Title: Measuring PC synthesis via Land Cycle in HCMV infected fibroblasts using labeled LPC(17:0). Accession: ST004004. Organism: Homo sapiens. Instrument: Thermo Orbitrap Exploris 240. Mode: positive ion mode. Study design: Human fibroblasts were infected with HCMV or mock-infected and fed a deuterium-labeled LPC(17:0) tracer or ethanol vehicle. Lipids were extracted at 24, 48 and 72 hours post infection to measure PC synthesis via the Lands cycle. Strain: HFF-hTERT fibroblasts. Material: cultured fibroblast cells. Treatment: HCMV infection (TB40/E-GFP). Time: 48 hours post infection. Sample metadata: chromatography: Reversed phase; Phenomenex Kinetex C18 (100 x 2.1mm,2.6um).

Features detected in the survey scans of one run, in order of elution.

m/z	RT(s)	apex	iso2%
628.623	549	9.5e4	-
684.629	550	9.4e5	13
666.603	550	3.9e5	-
678.603	550	1.9e5	-
812.653	550	1.8e5	-
789.762	550	1.7e5	-
327.289	550	1.6e5	-
688.641	550	9.5e4	-
834.634	550	8.1e4	-
628.587	551	9.4e5	9
750.697	551	2.2e5	19
878.699	551	2.1e5	-
762.697	551	9.2e4	-
683.559	551	9.1e4	-
633.543	551	8.0e5	10
712.682	551	7.8e5	14
671.560	551	2.1e5	-
631.566	551	1.1e5	-
593.551	552	8.5e5	-
649.592	552	3.2e5	-
896.710	552	2.6e5	-
689.585	552	1.2e5	-
920.711	552	1.1e5	-
768.724	552	8.8e4	-
631.614	553	1.1e5	-
832.735	554	1.5e5	-
676.660	554	1.3e5	-
906.260	554	5.6e5	77
620.634	554	3.3e5	-
897.714	554	1.8e5	-
864.729	554	9.8e4	-
471.214	554	8.3e4	-
660.628	556	5.3e5	-
739.765	556	3.9e5	12
830.664	556	3.7e5	-
659.559	556	1.3e5	-
617.548	556	9.3e4	-
654.603	556	2.0e5	-
852.646	556	1.5e5	22
738.697	556	1.1e5	-
765.762	556	1.0e5	-
858.695	559	3.4e5	19
765.781	559	2.9e5	-
646.650	559	1.8e5	-
558.509	559	1.5e5	-
857.682	559	1.2e5	-
690.657	559	1.2e5	-
594.618	559	1.1e5	-
777.761	559	9.9e5	13
676.641	559	5.7e5	-
686.643	559	3.3e5	-
614.623	559	3.0e5	-
776.766	559	2.2e5	-
740.615	559	2.1e5	-
688.601	559	1.8e5	-
791.778	559	1.8e5	-
795.773	559	1.3e5	-
863.726	559	1.3e5	-
822.675	559	1.2e5	-
694.653	559	1.1e5	-
735.715	559	9.7e4	-
1062.904	559	8.2e4	-
737.750	560	8.5e5	-
694.682	560	2.8e5	-
1322.264	560	2.8e5	44
709.719	560	2.4e5	-
723.734	560	1.9e5	-
763.746	560	1.6e5	-
1300.283	560	1.2e5	-
697.628	560	1.1e5	-
716.634	560	1.0e5	-
1048.815	560	9.0e4	-
885.713	561	3.5e5	-
780.551	561	2.8e5	-
679.431	561	3.6e5	-
889.741	562	1.9e5	-
803.778	562	1.4e5	-
658.650	563	1.1e6	15
675.554	563	1.1e6	11
583.566	563	5.4e5	9
565.555	563	5.0e5	-
605.548	563	5.0e5	-
698.642	563	4.2e5	-
777.783	563	3.9e5	-
684.687	563	2.7e5	-
712.645	564	5.9e5	-
697.609	564	1.6e5	-
327.290	564	1.4e5	-
763.766	564	1.2e5	-
691.528	564	1.0e5	-
1297.195	564	1.0e5	-
776.713	564	9.5e4	-
680.619	564	8.8e4	-
740.676	564	8.6e5	15
884.710	564	5.0e5	-
509.456	564	4.6e5	-
481.425	564	3.9e5	-
692.618	564	1.6e5	-
770.704	565	9.0e5	-
656.619	565	4.1e5	16
1300.123	565	2.9e5	47
685.616	565	2.4e5	-
769.708	565	1.7e5	-
713.548	565	1.3e5	-
842.699	565	1.1e5	-
663.532	566	1.1e6	13
656.583	566	4.1e5	-
709.528	566	3.6e5	-
724.680	566	3.4e5	-
612.182	566	2.4e5	-
777.516	566	2.3e5	-
700.627	566	2.2e5	-
691.565	566	2.1e5	-
732.534	566	2.1e5	-
846.507	566	1.3e5	-
783.725	566	1.2e5	-
880.715	566	1.1e5	-
773.504	566	1.1e5	-
1023.748	566	9.1e4	-
299.062	566	8.9e4	-
1296.171	566	8.4e4	-
1187.997	566	8.3e4	-
698.665	566	1.2e6	14
686.610	566	4.8e5	-
784.720	566	3.7e5	28
705.517	566	3.7e5	37
851.520	566	2.1e5	-
728.660	566	2.1e5	-
1340.115	566	1.8e5	-
1288.102	566	1.7e5	-
1032.881	566	1.6e5	-
704.691	566	1.5e5	-
812.751	566	1.4e5	-
845.503	566	1.4e5	-
886.717	566	1.2e5	-
735.573	566	1.0e5	-
1024.752	566	1.0e5	-
560.479	566	8.7e4	-
371.316	566	8.3e4	-
669.614	567	6.8e5	-
771.708	567	4.7e5	-
783.534	567	4.7e5	-
1316.137	567	2.3e5	-
854.699	567	1.9e5	-
738.546	567	1.5e5	-
890.745	567	1.4e5	-
285.279	567	1.1e5	-
1216.028	567	1.1e5	-
800.523	567	8.8e4	-
846.292	568	3.1e5	82
1037.836	568	2.4e5	-
804.683	568	1.6e5	-
714.553	568	8.2e4	-
830.699	568	3.2e5	-
537.166	568	8.5e4	-
634.650	569	5.3e5	-
668.619	569	1.5e5	-
631.564	569	8.4e4	-
674.643	570	6.1e5	-
753.781	570	4.8e5	16
779.776	570	1.3e5	-
673.575	570	1.0e5	-
736.661	570	9.8e4	-
872.710	571	4.2e5	-
831.702	571	1.6e5	-
696.687	571	1.3e5	-
752.713	571	9.0e4	-
678.676	572	3.6e5	-
700.659	573	9.1e4	-
664.661	573	1.2e6	12
646.650	573	8.8e5	12
686.642	573	6.0e5	12
765.781	573	4.6e5	19
608.634	573	1.1e5	-
791.777	573	9.9e4	-
981.279	574	4.1e5	52
980.278	574	4.1e5	-
572.525	575	2.3e5	-
873.714	575	2.4e5	-
856.715	576	1.3e5	-
690.677	576	1.0e5	-
898.726	576	4.5e5	-
694.635	576	1.1e5	-
619.564	577	1.0e5	-
903.757	577	9.2e4	-
579.571	577	8.3e4	-
703.585	578	3.6e5	14
509.456	578	9.6e4	-
768.708	579	2.8e5	19
656.619	580	2.3e5	-
740.713	580	1.6e5	-
621.582	580	1.1e5	-
661.575	580	8.2e4	-
904.760	580	8.2e4	-
666.676	583	8.8e5	13
688.658	583	2.4e5	-
767.796	583	1.5e5	-
678.676	587	4.7e5	16
660.665	587	3.4e5	11
700.658	587	2.2e5	-
